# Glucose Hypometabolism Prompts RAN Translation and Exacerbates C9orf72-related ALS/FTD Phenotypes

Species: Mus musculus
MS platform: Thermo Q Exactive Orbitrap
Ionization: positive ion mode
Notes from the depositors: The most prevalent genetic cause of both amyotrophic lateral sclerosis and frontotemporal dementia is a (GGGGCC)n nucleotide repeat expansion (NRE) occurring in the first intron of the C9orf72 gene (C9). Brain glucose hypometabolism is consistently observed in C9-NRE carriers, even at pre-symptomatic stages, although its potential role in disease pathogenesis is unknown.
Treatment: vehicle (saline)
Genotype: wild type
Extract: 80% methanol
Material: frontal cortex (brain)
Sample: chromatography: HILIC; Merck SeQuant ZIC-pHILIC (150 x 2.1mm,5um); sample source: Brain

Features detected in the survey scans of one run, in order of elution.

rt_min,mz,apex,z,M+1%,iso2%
15.75,186.112,2.7e4,-,-,-
15.77,97.039,3.4e4,-,-,-
15.79,406.144,8.2e4,1,17,-
15.79,257.098,3.4e4,-,-,-
15.82,127.097,7.4e4,-,-,-
15.82,215.015,3.4e4,-,-,-
15.82,149.059,2.5e4,-,-,-
15.84,113.090,4.1e4,-,-,-
15.86,107.070,2.6e5,-,-,-
15.86,163.125,4.1e4,-,-,-
15.88,173.103,4.1e4,-,-,-
15.95,598.065,4.3e4,-,-,-
16.13,322.909,4.4e4,-,-,-
16.13,400.886,3.0e4,-,-,-
16.13,173.078,2.8e4,-,-,-
16.15,116.081,5.3e4,-,-,-
16.22,304.174,4.7e4,-,-,-
16.22,155.053,3.6e4,-,-,-
16.26,220.924,4.4e4,-,-,-
16.33,204.119,1.3e5,-,-,-
16.33,183.974,5.6e4,-,-,-
16.35,163.139,4.0e4,-,-,-
16.35,188.175,3.0e4,-,-,-
16.37,142.948,1.2e5,-,-,-
16.40,101.082,2.9e4,-,-,-
16.51,242.906,2.6e4,-,-,-
16.55,186.995,4.1e4,-,-,-
16.62,164.929,9.9e4,-,-,-
16.62,123.091,3.8e4,-,-,-
16.69,90.091,1.1e5,-,-,-
16.69,185.114,8.5e4,-,-,-
16.69,128.081,7.9e4,-,-,-
16.71,163.139,4.0e4,-,-,-
16.71,454.867,2.7e4,-,-,-
16.71,225.071,2.4e4,-,-,-
16.83,163.125,4.2e4,-,-,-
16.83,210.956,2.8e4,-,-,-
16.85,128.953,4.1e5,-,-,-
16.85,104.992,7.6e4,-,-,-
16.87,146.018,3.3e4,-,-,-
16.87,133.076,2.4e4,-,-,-
16.94,88.112,5.5e4,-,-,-
16.94,106.045,3.0e4,-,-,-
16.94,106.971,2.7e4,-,-,-
16.96,155.081,7.6e4,-,-,-
16.99,144.927,6.6e4,-,-,-
17.05,146.165,1.1e5,-,-,-
17.08,126.054,3.3e5,-,-,-
17.08,100.075,2.0e5,-,-,-
17.08,168.945,6.7e4,-,-,-
17.08,163.127,4.6e4,-,-,-
17.10,158.164,2.3e4,-,-,-
17.12,97.076,5.3e4,-,-,-
17.14,131.117,3.1e4,-,-,-
17.17,234.917,2.4e4,-,-,-
17.17,204.123,2.3e4,-,-,-
17.19,344.057,9.5e4,-,-,-
17.19,162.054,2.9e4,-,-,-
17.21,322.075,1.8e5,1,14,-
17.21,169.096,4.7e4,-,-,-
17.26,181.162,1.4e5,-,-,-
17.32,88.075,2.0e5,-,-,-
17.32,96.044,1.0e5,-,-,-
17.32,261.120,7.2e4,-,-,-
17.32,250.050,7.0e4,-,-,-
17.32,109.076,6.0e4,-,-,-
17.32,198.123,2.4e4,-,-,-
17.37,298.943,6.9e4,-,-,-
17.37,143.125,2.4e4,-,-,-
17.42,187.037,2.8e4,-,-,-
17.44,163.140,4.1e4,-,-,-
17.44,193.094,2.6e4,-,-,-
17.46,240.010,9.8e4,-,-,-
17.46,405.198,7.2e4,-,-,-
17.46,393.296,6.2e4,1,27,-
17.46,185.049,3.0e4,-,-,-
17.48,74.060,2.0e5,-,-,-
17.48,198.000,8.3e4,-,-,-
17.48,135.101,2.5e4,-,-,-
17.51,203.060,1.5e5,-,-,-
17.51,204.044,1.2e5,-,-,-
17.51,102.127,9.9e4,-,-,-
17.51,162.033,8.4e4,-,-,-
17.51,293.987,6.3e4,-,-,-
17.51,124.075,4.9e4,-,-,-
17.51,339.969,4.4e4,-,-,-
17.51,239.026,3.7e4,-,-,-
17.53,186.033,4.0e5,-,-,-
17.53,264.010,7.8e4,-,-,-
17.53,139.086,5.8e4,-,-,-
17.53,161.117,4.4e4,-,-,-
17.53,346.980,3.6e4,-,-,-
28.10,124.086,2.3e4,-,-,-
28.42,123.079,2.3e4,-,-,-
28.95,124.086,5.3e4,-,-,-
29.27,124.086,6.4e4,-,-,-
29.66,123.079,3.2e4,1,3,-
